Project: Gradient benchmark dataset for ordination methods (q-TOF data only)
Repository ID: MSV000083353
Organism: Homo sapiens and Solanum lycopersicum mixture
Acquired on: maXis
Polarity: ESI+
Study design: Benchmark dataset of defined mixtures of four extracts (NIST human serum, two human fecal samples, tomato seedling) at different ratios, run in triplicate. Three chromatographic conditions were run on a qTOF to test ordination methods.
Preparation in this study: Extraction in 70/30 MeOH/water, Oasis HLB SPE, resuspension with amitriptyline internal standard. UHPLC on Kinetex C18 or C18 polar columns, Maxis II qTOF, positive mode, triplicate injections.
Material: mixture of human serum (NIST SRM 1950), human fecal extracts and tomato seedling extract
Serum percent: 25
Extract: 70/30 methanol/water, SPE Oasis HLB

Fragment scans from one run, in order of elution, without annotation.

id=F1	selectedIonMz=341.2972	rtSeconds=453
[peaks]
79.0517|15
81.0682|23
91.0525|53
93.0681|70
95.0838|100
96.0864|7
97.0631|10
105.0687|53
106.0729|8
107.0844|72
109.0996|82
119.0836|39
120.0887|10
121.1001|79
122.1045|10
123.1155|20
133.1003|59
135.1147|90
137.1303|9
147.1158|37
149.1310|26
161.1317|27
163.1469|7
175.1477|14
205.1966|7
287.2722|10
323.2909|9
337.2077|15
$$$$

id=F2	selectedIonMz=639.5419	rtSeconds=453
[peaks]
95.0840|9
97.0989|6
107.0841|6
109.0998|13
121.0996|13
123.1154|11
133.1001|9
135.1158|11
137.1315|5
141.1262|34
147.1156|7
149.1313|8
151.1113|5
151.1462|5
161.1316|9
175.1480|6
235.2420|7
245.2263|22
253.2525|32
263.2369|23
264.2410|5
281.2469|29
282.2504|5
287.2718|10
299.2572|100
300.2607|20
305.2833|8
323.2932|18
$$$$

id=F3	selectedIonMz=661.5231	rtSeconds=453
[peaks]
321.2394|100
322.2430|20
363.2863|15
364.2897|3
$$$$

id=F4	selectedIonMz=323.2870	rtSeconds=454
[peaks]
79.0512|16
81.0688|31
91.0517|38
93.0686|67
95.0486|9
95.0835|100
96.0884|8
97.0631|9
97.0972|11
105.0682|57
107.0839|47
109.0998|77
113.0575|8
119.0845|41
121.0998|77
122.1020|10
123.1140|14
133.0999|36
135.1153|50
147.1158|30
149.1327|23
161.1308|19
175.1467|9
191.1769|9
205.1948|10
287.2747|10
305.2838|8
323.2918|8
$$$$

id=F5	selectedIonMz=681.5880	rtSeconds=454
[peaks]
93.0685|11
95.0837|31
107.0838|18
109.0995|32
119.0837|10
121.0996|47
123.1152|20
133.1000|19
135.1154|49
137.1308|11
147.1158|21
149.1313|25
151.1473|9
161.1318|22
163.1471|11
175.1475|24
177.1629|10
189.1626|15
191.1786|19
205.1945|22
219.2097|8
247.2417|8
287.2726|63
288.2764|14
305.2828|39
306.2867|8
323.2935|100
324.2971|23
$$$$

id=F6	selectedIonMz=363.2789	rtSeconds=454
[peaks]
95.0847|48
98.9738|86
107.0896|18
115.0047|29
133.0185|21
135.1152|29
146.1016|20
151.1156|18
160.1157|76
172.1242|59
181.1223|85
186.2187|19
190.1337|50
191.1294|57
192.1222|18
193.1780|19
224.1046|18
247.1222|24
269.1427|24
303.1980|24
321.2124|100
322.2120|86
323.2096|19
325.2124|19
326.2129|25
327.2216|18
342.2101|20
361.2690|18
$$$$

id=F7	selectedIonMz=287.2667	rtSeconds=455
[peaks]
77.0366|8
91.0522|51
92.0582|8
93.0674|55
95.0835|53
105.0698|53
107.0842|80
109.0978|30
110.1033|11
119.0846|43
120.0895|10
121.1000|100
122.1028|11
123.1170|10
133.1011|92
134.1030|11
135.1149|64
137.1325|9
147.1155|69
149.1297|31
161.1325|49
163.1467|15
175.1468|27
177.1600|13
189.1590|18
191.1790|35
205.1937|32
219.2129|10
$$$$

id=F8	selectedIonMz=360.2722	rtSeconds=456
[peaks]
95.0838|10
98.9741|73
107.0839|8
109.1020|11
116.9831|11
134.9930|14
137.1297|9
151.0229|8
151.1124|21
157.1112|16
160.1188|30
162.0995|9
163.1132|8
169.1247|32
172.1142|18
178.1294|21
181.1243|20
190.1309|23
199.1384|14
243.0916|9
303.1946|17
319.1909|9
321.2101|100
322.2135|20
339.2215|8
355.2247|11
356.2181|8
358.3676|28
$$$$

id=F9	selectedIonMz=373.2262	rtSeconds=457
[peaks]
93.0710|12
95.0395|13
105.0640|18
113.0577|100
119.0848|9
125.0236|25
131.0829|12
145.0998|10
150.9660|12
169.0235|14
171.0424|11
187.0185|11
191.0297|13
199.0284|12
227.0516|10
271.2079|10
291.2291|43
291.9473|9
356.3146|12
$$$$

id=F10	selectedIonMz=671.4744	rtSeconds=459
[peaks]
125.0201|2
321.2398|18
322.2464|4
373.2347|100
374.2374|24
375.2454|3
$$$$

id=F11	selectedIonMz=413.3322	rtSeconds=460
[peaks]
95.0870|7
119.0827|6
135.0835|9
149.0924|10
151.0723|45
159.0766|7
161.1368|5
162.0672|5
163.0734|5
165.0899|6
175.0817|6
177.0896|100
178.0953|22
186.0589|5
188.0793|9
189.0908|13
191.1059|47
203.0994|22
204.1058|6
209.0748|5
217.1241|8
231.1333|5
321.2162|6
322.2183|5
339.2119|7
355.2175|15
396.2808|5
413.3366|9
$$$$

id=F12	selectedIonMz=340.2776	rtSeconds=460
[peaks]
91.0521|17
93.0691|23
95.0826|25
97.0999|14
105.0677|23
107.0862|18
109.0981|21
119.0827|18
121.1001|23
123.1159|13
133.0974|14
135.1172|17
142.1562|26
143.1636|8
147.1186|16
154.1251|15
161.1341|11
172.1328|9
182.1904|7
262.2574|8
280.2630|72
281.2675|18
298.2741|100
299.2770|15
321.2105|8
322.2722|8
337.2090|8
340.2798|28
$$$$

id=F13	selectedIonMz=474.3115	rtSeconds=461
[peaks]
132.0430|5
134.0574|8
153.0414|6
160.0383|15
178.0488|55
179.0507|6
196.0601|100
197.0636|13
$$$$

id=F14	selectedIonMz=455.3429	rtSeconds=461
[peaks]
107.0834|27
109.1008|31
119.0865|34
121.1003|38
135.1151|46
145.0991|32
147.1143|36
149.1326|28
159.1167|25
160.0391|32
175.1488|36
177.1643|59
178.0490|35
187.1497|22
189.1653|81
191.1429|23
191.1786|43
199.1458|38
201.1622|100
215.1839|22
229.1562|27
235.1695|33
244.1724|23
273.2218|36
283.2032|36
301.2178|53
427.3704|31
437.3433|27
$$$$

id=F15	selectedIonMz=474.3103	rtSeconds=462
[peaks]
132.0429|4
134.0580|6
153.0418|4
160.0382|19
178.0494|60
179.0525|6
196.0596|100
197.0629|9
$$$$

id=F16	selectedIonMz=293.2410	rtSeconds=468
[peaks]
79.0528|13
81.0680|15
91.0561|11
92.0592|7
93.0686|14
95.0842|100
96.0883|8
97.0629|6
99.0776|6
105.0682|16
107.0843|36
109.0993|42
117.0720|13
119.0833|14
121.0999|23
123.1178|11
131.0838|24
135.1172|16
145.1027|20
147.1215|6
149.0957|10
149.1332|11
159.1160|11
160.1178|7
161.1345|7
173.1299|10
187.1425|5
243.2123|7
$$$$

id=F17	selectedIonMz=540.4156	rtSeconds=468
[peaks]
84.0774|3
102.0905|16
123.1136|10
159.0992|2
184.0728|8
189.1266|5
225.0572|2
256.2642|3
283.2627|44
284.2625|7
285.2670|3
300.2854|3
311.2878|3
340.2253|3
340.2607|2
340.3204|100
341.3235|34
366.3389|6
373.2293|2
$$$$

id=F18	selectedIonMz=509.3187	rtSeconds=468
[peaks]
131.0849|2
136.0896|3
151.0735|6
155.0099|2
161.1334|3
163.1148|3
165.0896|62
166.0925|7
179.0771|3
179.1073|3
184.0737|3
187.1093|3
190.0999|2
205.0847|3
205.1201|51
206.1255|3
245.0477|100
246.0551|9
247.0482|7
285.0793|24
286.0863|7
$$$$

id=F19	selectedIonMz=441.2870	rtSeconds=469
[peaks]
95.0843|23
98.9734|28
107.0872|28
109.0988|31
133.0960|28
135.1100|29
139.1097|21
149.0969|51
149.1360|40
157.0984|20
159.1142|23
160.0424|20
161.1320|55
165.0909|100
175.1470|40
177.1619|26
189.1270|32
191.1393|50
193.1249|20
203.1774|24
215.1747|46
237.1084|40
245.1808|24
269.2221|19
321.2153|23
333.2102|37
335.1873|45
439.3734|22
$$$$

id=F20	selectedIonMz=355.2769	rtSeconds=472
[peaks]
79.0530|12
81.0682|35
91.0523|46
93.0672|78
95.0842|85
96.0869|13
105.0680|69
107.0844|86
109.0991|82
119.0836|60
121.0992|100
122.1007|14
123.1156|27
131.0830|12
133.0995|82
134.1030|12
135.1155|78
136.1199|17
147.1153|64
149.1307|36
161.1318|28
162.1343|12
163.1488|18
175.1497|20
177.1626|14
191.1789|12
217.1948|13
259.2447|23
$$$$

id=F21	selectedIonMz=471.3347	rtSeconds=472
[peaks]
116.0721|8
148.1029|10
151.0764|37
153.0432|10
153.0746|11
160.0367|25
173.0555|25
178.0476|58
196.0593|33
205.1222|9
210.0832|7
213.0916|13
225.0409|9
321.2752|100
322.2782|38
335.1956|10
451.3321|15
452.3329|8
469.3255|19
$$$$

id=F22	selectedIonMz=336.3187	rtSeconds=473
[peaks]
81.0692|21
91.0536|27
93.0692|44
95.0852|100
97.1018|11
105.0688|42
107.0848|32
109.0999|77
111.0805|18
113.0586|13
119.0838|37
121.0995|47
123.0807|13
123.1165|27
125.0950|20
131.0840|10
133.0991|43
135.1156|36
137.0965|15
137.1312|12
147.1152|48
149.1324|22
151.1488|12
161.1316|33
175.1464|13
191.1796|12
301.2847|11
319.3000|15
$$$$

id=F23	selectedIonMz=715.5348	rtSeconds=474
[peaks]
321.2787|3
361.2712|62
362.2743|14
375.2506|5
376.3183|72
377.2659|100
377.3219|16
378.2691|21
378.3234|3
379.2721|3
393.2050|3
395.2090|4
397.2077|2
$$$$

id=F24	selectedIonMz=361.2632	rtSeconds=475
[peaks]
91.0530|15
93.0667|8
95.0095|9
95.0853|11
98.9745|100
99.9782|11
102.9639|11
109.0979|8
112.1186|8
116.9860|43
118.9814|17
134.9938|37
135.1153|18
135.9811|8
151.9762|8
159.1117|13
168.1142|16
177.0466|12
179.1746|8
189.1186|30
207.1055|10
209.1039|9
279.2649|11
284.1092|9
321.2859|15
335.2289|16
343.2556|10
349.2533|11
$$$$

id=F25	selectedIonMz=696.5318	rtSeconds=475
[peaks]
189.1216|18
198.1270|26
358.2629|100
358.7645|44
359.2660|12
359.7680|3
360.2610|2
361.2708|78
362.2743|6
377.2365|7
$$$$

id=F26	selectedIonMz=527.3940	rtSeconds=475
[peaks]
98.9740|20
109.1004|5
116.9844|4
121.0988|2
134.9955|2
135.1165|2
168.1132|2
177.1232|6
189.1212|100
190.1219|4
191.1134|2
198.1269|83
199.1270|3
200.1229|2
207.1331|3
210.1382|3
232.0614|3
321.2780|7
335.2238|8
336.2269|2
358.2631|53
358.7648|24
359.2622|5
377.2363|31
378.2386|10
379.2427|2
$$$$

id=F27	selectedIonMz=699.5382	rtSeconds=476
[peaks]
189.1214|8
198.1270|10
358.2632|33
358.7647|19
359.2660|6
361.2708|100
362.2740|22
363.2770|3
377.2368|3
$$$$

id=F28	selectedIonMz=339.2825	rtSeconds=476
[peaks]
81.0672|18
91.0539|42
93.0685|60
95.0495|13
95.0840|100
96.0892|15
105.0704|43
107.0841|43
109.0999|58
110.1043|11
113.0601|26
117.0685|24
119.0831|38
121.0986|57
123.1147|23
131.0844|31
132.0892|13
133.1013|18
135.1154|48
145.0992|21
147.1146|27
149.1304|13
161.1334|11
163.1480|13
173.1343|12
175.1484|17
187.1485|11
321.2747|14
$$$$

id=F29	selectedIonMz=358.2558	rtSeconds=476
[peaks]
81.0725|6
93.0691|8
95.0845|39
96.0909|11
97.0987|7
98.9734|100
107.0852|13
109.0989|18
115.0045|11
116.9849|30
117.9896|6
119.0841|9
121.1001|17
123.1172|14
133.0989|11
134.1034|6
134.9944|17
135.1168|7
147.1154|6
161.1304|8
168.1152|14
175.0486|6
175.1470|6
180.1138|7
189.1205|36
198.1268|21
321.2766|13
335.2271|12
$$$$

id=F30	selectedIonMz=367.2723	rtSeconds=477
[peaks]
95.0835|69
98.9728|92
105.0704|29
109.0996|52
116.9857|40
123.1189|31
131.0014|100
132.9582|31
134.9899|30
149.0087|79
149.1294|31
150.0159|38
150.9713|30
153.0264|29
154.9975|34
157.0149|45
167.0204|71
173.0077|29
181.0497|35
183.0321|44
187.0271|46
189.1187|37
191.0196|64
198.1275|52
203.0218|59
241.0424|40
337.2054|64
338.1987|35
$$$$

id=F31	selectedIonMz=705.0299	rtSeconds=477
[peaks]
109.1000|6
189.1213|44
198.1266|38
241.0370|5
263.2383|8
321.2770|26
335.1882|4
358.2633|100
358.7643|52
359.2650|14
361.2703|28
362.2746|22
363.2829|14
364.2863|7
365.2526|5
366.2611|11
366.7616|7
367.2803|61
367.7516|5
368.2466|8
368.2853|15
377.2359|23
378.2392|7
393.2075|29
394.2104|6
395.2098|27
396.2146|8
397.2054|8
$$$$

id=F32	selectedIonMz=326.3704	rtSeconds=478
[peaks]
79.0537|6
109.0989|8
135.0833|4
155.0633|4
184.2059|12
186.2206|100
187.2201|22
193.0592|7
211.0256|4
291.1173|4
$$$$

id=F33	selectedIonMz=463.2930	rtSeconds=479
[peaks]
98.9834|5
137.0959|14
138.1020|5
149.0892|4
164.0821|6
165.0596|5
165.0893|100
166.0934|15
179.0717|10
179.1410|5
180.0275|5
187.0346|4
188.1254|7
193.1650|4
205.1217|18
211.0957|4
213.1134|4
245.0639|4
293.2262|4
345.2748|5
347.1756|4
401.1909|6
403.2816|24
404.2823|5
405.2987|9
429.3878|9
442.3445|13
$$$$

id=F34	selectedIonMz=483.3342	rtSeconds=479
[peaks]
98.9752|10
133.1032|9
165.0895|9
189.1615|9
193.1158|7
283.0829|6
285.1749|7
319.2596|100
320.2599|9
320.2811|8
321.2740|8
480.3237|7
481.3686|23
$$$$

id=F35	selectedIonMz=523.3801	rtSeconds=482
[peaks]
95.0800|5
98.9735|5
104.1051|9
105.1083|7
109.0989|7
110.0731|4
111.1156|6
115.0576|6
144.0796|100
145.0830|6
156.0750|6
157.0906|7
161.0940|6
165.0893|14
179.0399|5
184.0728|23
185.1178|6
203.1354|6
228.1030|5
245.1296|9
349.2283|5
521.3249|6
521.3661|7
$$$$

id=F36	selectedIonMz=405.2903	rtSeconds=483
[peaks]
123.0794|5
150.0660|2
151.0744|100
152.0777|10
177.0888|4
191.1055|15
205.1224|4
$$$$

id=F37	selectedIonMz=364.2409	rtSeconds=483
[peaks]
91.0517|4
108.0424|23
109.1019|5
110.0578|9
119.0834|3
123.1080|2
133.0973|6
134.1026|2
135.1186|5
136.0382|100
137.0420|8
138.0525|6
147.1127|3
154.0473|12
159.1109|2
211.2076|5
234.1131|2
248.1241|2
259.2436|3
285.2526|5
320.2584|2
346.2389|13
347.2436|3
$$$$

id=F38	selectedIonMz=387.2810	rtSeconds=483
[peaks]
95.0858|3
111.0435|6
135.0805|8
147.1116|3
151.0754|42
152.0788|4
153.0756|3
161.0914|8
173.0921|5
174.1030|4
175.1098|19
176.0830|10
176.1113|3
177.0895|26
189.0907|3
189.1263|11
190.1010|5
191.1053|100
192.1076|14
199.0249|4
205.0115|3
205.1208|24
206.1228|4
225.0419|4
231.1345|4
368.2611|5
369.2686|4
385.2880|4
$$$$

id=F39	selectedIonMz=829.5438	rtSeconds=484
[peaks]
151.0725|2
215.0565|2
233.1519|3
251.1570|2
277.2160|8
321.2706|3
360.2624|2
377.2106|2
377.2685|5
416.2787|2
426.1598|2
426.2736|100
427.2809|71
428.2835|8
437.1945|2
445.2724|2
461.2185|3
462.2299|2
463.2168|4
463.3087|2
475.3455|3
476.2420|2
477.3407|4
485.3512|3
486.2117|2
497.1836|2
574.3044|3
575.3180|3
$$$$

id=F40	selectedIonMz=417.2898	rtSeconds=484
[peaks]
93.0633|2
107.0829|5
108.0549|3
109.0674|3
109.0962|2
131.0822|4
135.1134|3
137.0957|12
149.0963|5
149.1283|5
151.1235|2
164.0819|14
165.0900|100
165.1257|3
166.0964|7
167.0998|3
173.1307|3
177.0947|3
189.0186|2
191.0056|2
191.1101|4
205.1065|2
205.1227|3
265.2140|3
271.1122|2
277.1127|2
417.2873|2
$$$$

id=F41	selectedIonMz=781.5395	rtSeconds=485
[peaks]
137.1321|8
147.1164|6
184.0713|54
277.2104|6
317.2441|8
331.1807|5
351.2109|8
355.2641|9
375.2467|23
376.2534|8
377.2652|100
378.2715|15
379.2783|5
393.2188|7
403.2842|6
425.1786|9
426.2738|69
427.1913|6
427.2779|61
428.2809|19
438.2670|5
439.2846|10
453.2484|6
454.1917|5
461.2548|9
479.2609|7
481.3549|6
501.1996|8
$$$$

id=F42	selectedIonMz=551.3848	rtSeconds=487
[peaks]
95.0853|6
109.0988|5
121.0975|3
123.1149|6
131.0016|14
133.0997|4
147.1190|4
149.0103|13
161.1286|3
167.0232|11
175.1449|3
197.1184|14
205.0371|3
206.1228|4
223.0488|6
245.2252|3
263.2333|12
319.1933|29
320.1938|6
335.1719|5
337.2040|100
337.2745|11
338.2076|16
339.2071|4
355.2139|5
374.2591|15
374.7576|10
393.2318|8
$$$$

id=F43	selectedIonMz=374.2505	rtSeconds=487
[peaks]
91.0518|5
93.0663|3
95.0836|17
105.0693|3
107.0848|5
109.0984|3
119.0833|3
121.1018|3
123.1144|3
130.9995|20
133.0990|3
147.1182|3
149.0115|24
159.1152|2
161.1300|3
167.0222|16
197.1238|2
205.0378|2
257.1052|3
263.2398|7
319.1934|39
320.2018|5
337.2047|100
337.2693|3
338.2088|23
355.2140|8
356.3288|2
360.2265|4
$$$$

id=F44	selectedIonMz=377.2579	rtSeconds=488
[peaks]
91.0566|8
92.0566|6
95.0632|8
100.9898|11
119.0835|22
124.1188|6
130.9986|23
133.1000|8
136.0346|15
138.9975|7
141.0226|7
145.0990|13
149.0103|35
152.0901|6
159.1134|12
167.0224|15
263.2417|9
319.1950|43
320.1969|32
321.1959|10
337.0680|8
337.2065|100
338.2057|70
339.2130|23
340.2026|13
341.1954|37
355.2018|14
356.2166|9
$$$$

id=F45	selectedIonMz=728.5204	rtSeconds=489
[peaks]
131.0005|3
149.0104|3
197.1192|18
206.1251|6
243.1432|8
263.2371|5
319.1928|5
337.2050|18
337.2727|5
338.2075|3
374.2579|79
374.7601|35
375.2563|16
375.7603|3
376.2545|3
377.2658|100
378.2703|11
393.2306|5
$$$$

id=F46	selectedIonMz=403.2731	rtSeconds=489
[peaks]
101.0640|5
109.1004|7
115.9670|7
117.9571|5
123.0797|8
135.1128|6
148.9354|5
150.0633|11
151.0734|100
171.0303|6
176.9768|5
185.0104|4
191.1059|8
201.0035|5
205.1233|6
207.9888|4
229.0332|6
229.9190|5
246.9223|4
263.2365|6
292.9218|5
313.0863|5
321.0794|5
332.9433|5
337.2082|6
358.9393|4
369.2776|5
401.3571|5
$$$$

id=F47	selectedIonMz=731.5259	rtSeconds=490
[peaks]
197.1189|4
337.2047|5
374.2576|10
374.7601|5
375.2511|18
376.2542|6
377.2655|100
378.2693|22
379.2723|3
403.2801|3
$$$$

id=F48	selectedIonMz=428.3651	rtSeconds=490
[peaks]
85.0263|100
86.0315|12
93.0650|15
95.0878|11
108.0850|10
109.1017|12
135.0793|12
135.1150|11
142.0768|12
144.1004|31
145.1031|16
149.1004|16
151.0734|66
165.0887|32
173.0945|10
176.0813|13
177.0913|64
189.0993|12
191.1080|32
205.1213|52
267.2665|34
271.2164|10
311.2972|79
319.1835|23
337.2082|29
338.2093|11
369.3023|42
370.3013|15
$$$$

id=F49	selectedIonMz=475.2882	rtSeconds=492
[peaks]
105.0671|4
109.0741|2
123.0434|2
129.0576|2
143.0868|3
165.0966|2
179.1003|3
196.0613|9
197.0593|2
212.0984|3
217.0052|2
251.0465|100
252.0500|12
307.1079|69
308.1146|9
309.1264|3
325.1173|3
363.1231|4
363.1697|55
364.1714|8
365.1765|3
$$$$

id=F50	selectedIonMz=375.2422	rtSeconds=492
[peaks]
122.0586|25
136.0390|26
142.9609|27
149.0162|25
154.0302|26
154.0483|39
161.1291|38
176.9897|39
185.0049|32
187.1522|25
191.0218|32
201.0166|26
228.0529|26
240.0375|25
253.0793|24
309.1287|28
317.1778|80
319.1966|60
320.1990|30
335.1863|43
337.2084|100
338.2051|70
349.1984|28
353.2014|41
$$$$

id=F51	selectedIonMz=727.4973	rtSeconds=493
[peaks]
375.2497|100
376.2539|19
377.2638|15
$$$$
